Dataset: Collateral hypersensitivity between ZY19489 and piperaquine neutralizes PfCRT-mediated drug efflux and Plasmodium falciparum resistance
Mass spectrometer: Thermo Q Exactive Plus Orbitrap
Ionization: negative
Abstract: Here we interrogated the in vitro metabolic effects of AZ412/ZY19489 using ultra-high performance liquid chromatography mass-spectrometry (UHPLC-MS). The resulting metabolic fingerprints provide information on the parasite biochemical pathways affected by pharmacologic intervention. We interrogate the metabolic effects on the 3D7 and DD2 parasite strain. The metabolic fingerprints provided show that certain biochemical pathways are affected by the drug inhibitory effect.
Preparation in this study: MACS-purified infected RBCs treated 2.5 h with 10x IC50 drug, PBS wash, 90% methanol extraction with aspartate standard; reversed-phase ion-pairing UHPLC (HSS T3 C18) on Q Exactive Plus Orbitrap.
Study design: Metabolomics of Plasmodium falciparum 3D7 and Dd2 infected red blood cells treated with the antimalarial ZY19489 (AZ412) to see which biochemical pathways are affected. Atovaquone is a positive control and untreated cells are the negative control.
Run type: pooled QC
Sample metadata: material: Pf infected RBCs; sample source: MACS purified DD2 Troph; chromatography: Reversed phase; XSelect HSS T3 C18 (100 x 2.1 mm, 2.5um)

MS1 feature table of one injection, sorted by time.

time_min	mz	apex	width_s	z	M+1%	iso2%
20.76	369.313	1.1e5	12	-	-	-
20.77	648.169	1.0e5	7	-	-	-
20.77	397.381	7.2e4	6	-	-	-
20.77	453.290	7.0e4	5	-	-	-
20.78	271.228	5.3e5	9	1	18	-
20.78	256.192	2.2e5	6	-	-	-
20.78	390.339	1.5e5	6	-	-	-
20.78	346.261	1.3e5	15	-	-	-
20.79	477.334	3.1e5	17	1	30	-
20.79	344.224	1.5e5	6	-	-	-
20.79	676.164	1.1e5	8	1	46	-
20.79	365.318	9.4e4	5	-	-	-
20.80	438.287	2.7e5	8	1	23	-
20.80	323.235	2.5e5	8	1	22	-
20.80	420.361	1.8e5	6	1	28	-
20.80	467.386	1.5e5	9	1	34	-
20.80	382.297	7.2e4	6	-	-	-
20.80	454.330	7.2e4	26	-	-	-
20.80	420.324	7.1e4	24	-	-	-
20.80	363.303	6.9e4	6	-	-	-
20.80	387.243	6.6e4	10	-	-	-
20.81	452.303	3.6e5	5	1	26	-
20.81	401.303	3.4e5	7	1	22	-
20.81	428.258	3.2e5	5	1	29	36
20.81	452.339	2.1e5	10	-	-	-
20.81	451.355	2.0e5	6	1	31	-
20.81	329.245	1.2e5	8	-	-	-
20.81	455.277	1.0e5	6	-	-	-
20.82	392.245	2.2e5	6	-	-	-
20.82	332.260	1.1e5	5	-	-	-
20.82	331.240	1.0e5	6	-	-	-
20.82	524.444	8.5e4	13	-	-	-
20.82	480.298	8.3e4	61	-	-	-
20.82	261.198	7.5e4	5	-	-	-
20.83	367.297	1.4e5	22	-	-	-
20.83	393.313	1.3e5	9	-	-	-
20.83	457.285	1.1e5	20	-	-	-
20.83	400.271	9.0e4	62	-	-	-
20.83	556.434	7.4e4	19	-	-	-
20.84	440.314	2.0e5	5	-	-	-
20.84	403.238	1.1e5	9	-	-	-
20.84	428.322	1.0e5	24	-	-	-
20.84	307.240	7.3e4	4	-	-	-
20.85	424.344	6.6e5	6	1	29	-
20.85	252.161	3.1e5	6	-	-	-
20.85	297.244	1.6e5	5	-	-	-
20.85	447.362	8.7e4	5	-	-	-
20.86	348.255	6.7e5	8	1	24	-
20.86	449.303	6.5e5	6	1	28	-
20.86	353.282	5.7e5	11	1	22	-
20.86	385.344	5.6e5	5	1	23	-
20.86	360.240	3.1e5	6	1	20	-
20.86	383.293	2.9e5	28	1	22	-
20.86	498.429	2.1e5	22	1	30	-
20.86	485.280	1.2e5	5	-	-	-
20.86	493.365	1.1e5	10	-	-	-
20.86	333.256	8.8e4	9	-	-	-
20.86	388.287	8.5e4	6	-	-	-
20.86	345.255	7.4e4	6	-	-	-
20.86	283.240	7.2e4	12	-	-	-
20.86	470.397	6.6e4	23	-	-	-
20.87	523.376	5.7e5	5	1	30	-
20.87	414.335	5.5e5	6	1	23	-
20.87	404.282	5.4e5	9	1	25	-
20.87	346.240	3.3e5	6	-	-	-
20.87	415.355	2.2e5	8	1	24	-
20.87	440.258	1.7e5	6	1	30	36
20.87	354.313	1.6e5	5	-	-	-
20.87	489.334	1.3e5	69	-	-	-
20.87	390.290	1.1e5	5	-	-	-
20.87	469.438	1.0e5	13	-	-	-
20.87	428.314	7.7e4	13	-	-	-
20.87	467.277	6.8e4	4	-	-	-
20.88	464.303	5.8e5	6	-	-	-
20.88	272.224	1.3e5	6	-	-	-
20.88	430.301	9.7e4	8	-	-	-
20.88	455.269	6.9e4	11	-	-	-
20.90	357.277	5.2e5	9	1	21	-
20.90	450.287	2.9e5	24	1	28	-
20.90	362.247	8.4e4	4	-	-	-
20.90	372.232	8.4e4	4	-	-	-
20.90	347.243	7.2e4	4	-	-	-
20.90	388.227	7.0e4	4	-	-	-
20.90	337.258	6.7e4	6	-	-	-
20.91	361.264	1.5e5	5	-	-	-
20.91	279.233	1.4e5	9	-	-	-
20.91	325.287	1.2e5	5	-	-	-
20.91	426.243	1.0e5	7	-	-	-
20.91	346.203	7.4e4	8	-	-	-
20.91	381.350	7.3e4	5	-	-	-
20.92	279.164	5.0e5	5	1	14	-
20.92	430.282	3.9e5	5	1	22	-
20.92	441.371	3.7e5	8	1	24	-
20.92	473.360	8.1e4	19	-	-	-
20.93	379.298	1.7e5	21	1	26	-
20.93	361.272	1.2e5	10	-	-	-
20.94	262.182	1.4e5	6	-	-	-
20.95	357.240	3.5e5	5	1	18	-
20.95	314.271	2.1e5	12	-	-	-
20.95	414.287	1.5e5	28	-	-	-
20.95	497.397	9.3e4	14	-	-	-
20.95	431.305	8.6e4	6	-	-	-
20.96	419.293	4.9e5	16	1	29	-
20.96	401.339	3.5e5	13	1	24	-
20.96	411.360	1.9e5	8	1	31	-
20.96	372.255	1.0e5	7	-	-	-
20.96	546.363	1.0e5	5	-	-	-
20.96	279.197	8.4e4	4	-	-	-
20.96	461.316	7.3e4	23	-	-	-
20.97	379.261	2.8e5	6	1	23	-
20.97	439.283	2.0e5	6	-	-	-
20.97	547.359	1.9e5	5	-	-	-
20.97	341.318	1.3e5	11	-	-	-
20.97	451.428	7.8e4	26	-	-	-
20.97	287.235	7.8e4	6	-	-	-
20.97	475.393	6.6e4	11	-	-	-
20.98	397.308	5.8e5	14	1	24	-
20.98	337.287	4.5e5	5	1	20	-
20.98	481.329	3.8e5	14	1	25	-
20.98	376.250	2.5e5	11	1	26	-
20.98	395.264	8.9e4	6	-	-	-
20.98	381.338	7.1e4	11	-	-	-
20.98	410.365	6.7e4	9	-	-	-
20.98	373.264	1.1e5	6	-	-	-
20.98	569.232	1.0e5	4	-	-	-
20.98	331.240	8.1e4	5	-	-	-
20.99	258.208	4.2e5	5	1	16	-
20.99	424.392	3.0e5	10	-	-	-
20.99	421.381	2.4e5	5	1	27	-
20.99	389.246	1.8e5	6	-	-	-
20.99	466.366	1.7e5	5	-	-	-
20.99	459.301	1.1e5	14	-	-	-
20.99	364.233	1.0e5	5	-	-	-
20.99	350.282	8.9e4	5	-	-	-
21.00	431.342	3.5e5	11	1	29	32
21.00	309.219	3.3e5	5	1	17	-
21.00	293.188	2.7e5	5	-	-	-
21.00	471.301	1.8e5	5	1	27	-
21.00	435.324	1.5e5	23	-	-	-
21.00	582.523	1.1e5	38	-	-	-
21.00	503.350	9.1e4	40	-	-	-
21.00	554.491	9.1e4	10	-	-	-
21.00	496.293	7.8e4	5	-	-	-
21.00	428.350	7.7e4	8	-	-	-
21.01	439.319	4.6e5	12	1	26	-
21.01	526.460	3.6e5	12	1	32	-
21.01	452.387	2.6e5	10	1	29	-
21.01	269.249	2.1e5	13	-	-	-
21.01	485.280	1.9e5	5	1	30	27
21.01	410.292	1.1e5	13	-	-	-
21.01	430.330	9.3e4	10	-	-	-
21.01	258.150	8.3e4	4	-	-	-
21.01	458.361	7.0e4	12	-	-	-
21.02	353.201	3.7e5	5	1	17	-
21.02	403.298	3.4e5	9	1	27	-
21.02	374.235	1.9e5	6	1	31	-
21.02	433.357	1.5e5	6	-	-	-
21.02	484.348	1.3e5	9	-	-	-
21.02	395.365	1.2e5	11	-	-	-
21.02	479.350	1.0e5	60	-	-	-
21.02	397.381	8.9e4	5	-	-	-
21.02	439.392	8.5e4	5	-	-	-
21.02	512.298	8.2e4	5	-	-	-
21.02	425.395	8.1e4	8	-	-	-
21.02	416.322	7.9e4	9	-	-	-
21.02	263.166	6.8e4	5	-	-	-
21.03	334.240	6.6e5	5	1	22	-
21.03	440.258	2.9e5	5	1	29	33
21.03	467.277	1.1e5	5	-	-	-
21.03	470.361	9.1e4	12	-	-	-
21.03	283.228	9.0e4	8	-	-	-
21.04	464.303	5.6e5	11	1	35	-
21.04	413.376	4.0e5	11	1	25	-
21.04	334.287	1.9e5	7	-	-	-
21.04	469.329	1.5e5	103	-	-	-
21.04	382.297	1.1e5	8	-	-	-
21.04	377.326	7.8e4	11	-	-	-
21.05	354.266	6.1e5	11	1	20	-
21.05	269.213	2.6e5	5	-	-	-
21.05	473.397	1.9e5	16	1	26	-
21.05	380.282	1.9e5	9	-	-	-
21.05	428.258	1.4e5	6	-	-	-
21.05	542.455	1.1e5	39	-	-	-
21.05	521.360	8.4e4	84	-	-	-
21.05	455.277	7.2e4	4	-	-	-
21.06	455.350	3.5e5	16	1	25	-
21.06	389.252	3.5e5	5	1	15	34
21.06	452.303	2.6e5	5	1	26	-
21.06	366.227	1.1e5	5	-	-	-
21.06	255.197	6.9e4	9	-	-	-
21.07	359.256	6.1e5	5	1	16	-
21.07	319.229	1.8e5	6	-	-	-
21.07	279.197	8.3e4	5	-	-	-
21.07	316.229	7.3e4	12	-	-	-
21.07	498.392	6.6e4	31	-	-	-
21.08	360.219	3.7e5	9	1	22	-
21.08	390.339	1.6e5	6	1	26	-
21.08	408.240	8.3e4	5	-	-	-
21.10	269.224	1.4e5	5	-	-	-
21.10	310.239	7.3e4	11	-	-	-
21.11	407.329	3.1e5	8	1	24	-
21.11	428.314	2.6e5	5	1	18	-
21.11	445.309	2.4e5	6	1	27	-
21.11	510.428	1.1e5	6	-	-	-
21.11	272.166	1.1e5	5	-	-	-
21.11	658.592	1.0e5	6	-	-	-
21.11	447.324	9.7e4	47	-	-	-
21.11	413.275	8.7e4	5	-	-	-
21.11	360.255	7.2e4	5	-	-	-
21.12	475.263	4.4e5	5	1	29	-
21.12	455.423	3.2e5	9	1	29	-
21.12	402.266	2.1e5	7	1	23	-
21.12	397.228	2.0e5	5	-	-	-
21.12	554.528	2.0e5	6	1	33	-
21.12	394.334	1.1e5	10	-	-	-
21.13	454.355	2.0e5	9	1	26	-
21.13	313.239	1.2e5	6	-	-	-
21.13	630.525	8.4e4	19	-	-	-
21.13	325.251	7.0e4	5	-	-	-
21.14	411.324	1.9e5	15	1	27	-
21.15	482.361	2.5e5	8	1	26	-
21.15	263.213	1.4e5	5	-	-	-
21.15	458.317	9.0e4	9	-	-	-
21.15	422.340	7.4e4	35	-	-	-
21.16	250.145	6.7e5	5	1	16	-
21.16	357.277	3.2e5	7	1	21	-
21.16	342.266	2.3e5	8	1	18	-
21.16	477.317	2.1e5	5	1	26	-
21.16	275.166	2.0e5	6	-	-	-
21.16	421.228	1.6e5	5	-	-	-
21.16	476.321	1.2e5	5	-	-	-
21.16	410.365	1.2e5	5	-	-	-
21.16	359.235	1.1e5	5	-	-	-
21.16	330.208	7.7e4	6	-	-	-
21.16	458.350	7.0e4	7	-	-	-
21.17	413.340	3.9e5	7	1	27	-
21.18	362.271	1.4e5	8	-	-	-
21.18	347.235	1.1e5	6	-	-	-
21.18	610.591	9.1e4	15	-	-	-
21.18	471.300	7.2e4	6	-	-	-
21.19	467.350	5.8e5	12	1	29	-
21.19	771.520	2.0e5	53	1	50	-
21.19	305.213	1.9e5	10	-	-	-
21.19	333.208	1.7e5	6	-	-	-
21.19	271.228	1.7e5	5	-	-	-
21.19	443.306	1.2e5	11	1	47	-
21.19	369.313	1.1e5	9	-	-	-
21.19	441.254	1.0e5	5	-	-	-
21.19	295.228	1.0e5	11	-	-	-
21.19	769.504	8.9e4	58	1	46	-
21.19	483.309	8.8e4	6	-	-	-
21.19	808.516	7.4e4	50	-	-	-
21.20	376.323	4.9e5	6	1	26	-
21.20	863.568	1.2e5	57	-	-	-
21.20	835.536	1.2e5	67	-	-	-
21.20	308.224	1.1e5	7	-	-	-
21.20	550.460	1.1e5	8	-	-	-
21.20	528.475	1.1e5	12	-	-	-
21.20	510.417	9.1e4	8	-	-	-
21.20	455.270	8.5e4	6	-	-	-
21.20	492.382	7.0e4	22	-	-	-
21.21	258.208	1.7e5	6	-	-	-
21.21	290.213	9.2e4	6	-	-	-
21.21	416.293	9.2e4	5	-	-	-
21.22	262.182	1.9e5	8	-	-	-
21.22	410.256	1.8e5	6	1	23	-
21.22	474.264	1.2e5	7	-	-	-
21.22	444.345	7.2e4	13	-	-	-
21.22	483.417	6.9e4	12	-	-	-
21.23	431.342	4.2e5	6	1	24	28
21.23	269.213	2.9e5	5	1	18	-
21.23	517.366	2.1e5	6	1	28	-
21.23	406.238	8.0e4	4	-	-	-
21.23	485.280	7.3e4	4	-	-	-
21.23	440.314	7.1e4	5	-	-	-
21.24	376.263	2.0e5	5	-	-	-
21.25	483.381	3.6e5	6	1	26	-
21.25	429.371	2.4e5	8	1	25	-
21.25	447.337	2.1e5	11	1	26	26
21.25	418.370	1.7e5	8	1	34	-
21.25	430.282	1.5e5	6	-	-	-
21.25	374.235	1.5e5	6	1	35	-
21.25	533.361	9.4e4	91	-	-	-
21.25	474.356	7.2e4	13	-	-	-
21.26	471.381	5.3e5	17	1	27	-
21.26	512.444	3.0e5	11	-	-	-
21.26	323.191	1.7e5	5	-	-	-
21.26	502.351	6.7e4	5	-	-	-
21.27	499.376	4.4e5	5	1	28	-
21.27	475.332	1.8e5	5	1	27	-
21.27	403.334	1.3e5	6	-	-	-
21.27	417.298	8.2e4	8	-	-	-
21.27	414.335	7.0e4	5	-	-	-
21.28	440.258	2.2e5	5	1	28	31
21.28	297.255	1.2e5	6	-	-	-
21.28	467.277	1.0e5	5	-	-	-
21.28	257.213	9.4e4	8	-	-	-
21.28	391.334	7.8e4	6	-	-	-
21.29	433.308	6.7e5	6	1	27	-
21.29	460.308	1.6e5	5	-	-	-
21.29	509.433	1.3e5	9	-	-	-
21.29	513.447	9.0e4	10	-	-	-
21.29	461.324	8.6e4	9	-	-	-
21.30	399.360	5.7e5	10	1	27	-
21.30	382.261	2.1e5	6	1	22	-
21.30	433.358	1.8e5	7	1	25	32
21.30	411.360	1.4e5	21	-	-	-
21.30	344.281	1.4e5	6	-	-	-
21.30	478.391	9.2e4	15	-	-	-
21.30	416.303	9.2e4	6	-	-	-
21.30	285.244	8.6e4	13	-	-	-
21.30	402.287	8.0e4	15	-	-	-
21.30	299.213	7.2e4	4	-	-	-
21.31	343.297	3.8e5	6	1	20	-
21.31	431.314	2.3e5	6	1	21	29
21.31	467.386	1.8e5	9	1	29	-
21.31	386.271	1.5e5	7	-	-	-
21.31	397.381	1.0e5	5	-	-	-
21.31	461.378	8.8e4	12	-	-	-
21.31	466.318	8.3e4	12	-	-	-
21.31	459.232	7.7e4	4	-	-	-
21.31	405.240	7.0e4	5	-	-	-
21.31	460.376	6.9e4	5	-	-	-
21.33	281.174	1.2e5	5	-	-	-
21.33	457.358	7.0e4	5	-	-	-
21.33	305.195	6.8e4	4	-	-	-
21.34	414.315	2.3e5	6	-	-	-
21.34	484.402	9.3e4	4	-	-	-
21.34	378.339	9.2e4	6	-	-	-
21.35	335.191	3.6e5	5	1	18	-
21.35	424.344	2.6e5	7	1	26	-
21.35	330.229	2.5e5	5	-	-	-
21.35	391.254	1.9e5	7	1	27	-
21.35	465.407	1.1e5	8	1	29	-
21.35	320.201	8.6e4	5	-	-	-
21.35	496.376	8.3e4	11	-	-	-
21.35	416.313	7.5e4	6	-	-	-
21.35	446.292	6.8e4	9	-	-	-
21.35	372.276	6.6e4	7	-	-	-
21.36	377.259	2.1e5	6	-	-	-
21.36	341.282	1.7e5	8	1	21	-
21.36	448.308	9.9e4	12	-	-	-
21.36	552.475	9.6e4	15	-	-	-
21.36	457.285	9.3e4	5	-	-	-
21.36	482.332	6.7e4	10	-	-	-
21.37	271.228	2.4e5	5	1	17	-
21.37	500.408	8.3e4	6	-	-	-
21.37	519.382	6.7e4	23	-	-	-
21.38	323.235	5.0e5	5	1	19	-
21.38	452.303	2.2e5	6	1	32	-
21.38	406.224	9.9e4	5	-	-	-
21.39	390.266	3.2e5	6	1	24	-
21.39	330.245	7.7e4	5	-	-	-
21.41	495.379	1.9e5	7	1	19	-
21.41	373.264	1.4e5	8	-	-	-
21.41	380.282	1.3e5	9	-	-	-
21.42	519.400	1.9e5	5	1	28	-
21.42	404.306	1.8e5	5	-	-	-
21.42	474.397	1.7e5	5	-	-	-
21.42	449.340	1.4e5	15	1	25	-
21.42	414.335	9.4e4	7	-	-	-
21.42	518.404	8.5e4	5	-	-	-
21.42	433.216	6.9e4	6	-	-	-
21.42	455.329	6.8e4	8	-	-	-
21.43	425.303	3.7e5	7	1	26	-
21.43	424.308	2.9e5	8	1	25	33
21.43	384.277	2.7e5	7	1	24	-
21.43	365.282	2.1e5	15	1	22	-
21.43	368.329	1.6e5	6	1	22	-
21.43	364.287	1.3e5	7	-	-	-
21.43	337.287	1.2e5	11	-	-	-
21.43	415.274	6.6e4	5	-	-	-
21.44	378.249	5.0e5	5	1	14	-
21.44	379.297	3.4e5	6	1	28	-
21.44	334.241	2.6e5	5	1	13	-
21.44	377.252	2.4e5	5	-	-	-
21.44	653.303	9.5e4	5	-	-	-
21.44	426.371	6.8e4	7	-	-	-
21.45	367.217	1.1e5	5	-	-	-
21.46	402.287	7.0e4	8	-	-	-
21.46	381.313	6.9e4	11	-	-	-
21.47	361.251	4.2e5	5	1	24	-
21.47	427.355	1.9e5	7	-	-	-
21.47	368.282	1.5e5	20	-	-	-
21.47	258.208	1.1e5	6	-	-	-
21.47	461.317	8.0e4	8	-	-	-
21.47	401.259	7.9e4	5	-	-	-
21.47	472.340	7.0e4	7	-	-	-
21.47	277.229	6.7e4	4	-	-	-
21.48	483.345	6.4e5	7	1	27	-
21.48	382.261	1.7e5	7	-	-	-
21.48	478.318	9.0e4	11	-	-	-
21.48	487.376	7.8e4	24	-	-	-
21.48	463.332	6.6e4	7	-	-	-
21.49	453.335	3.8e5	7	1	27	-
21.49	485.360	3.2e5	13	1	27	32
21.50	297.244	6.2e5	6	1	20	-
21.50	299.234	1.6e5	6	-	-	-
21.50	391.275	1.3e5	8	-	-	-
21.50	438.324	8.9e4	8	-	-	-
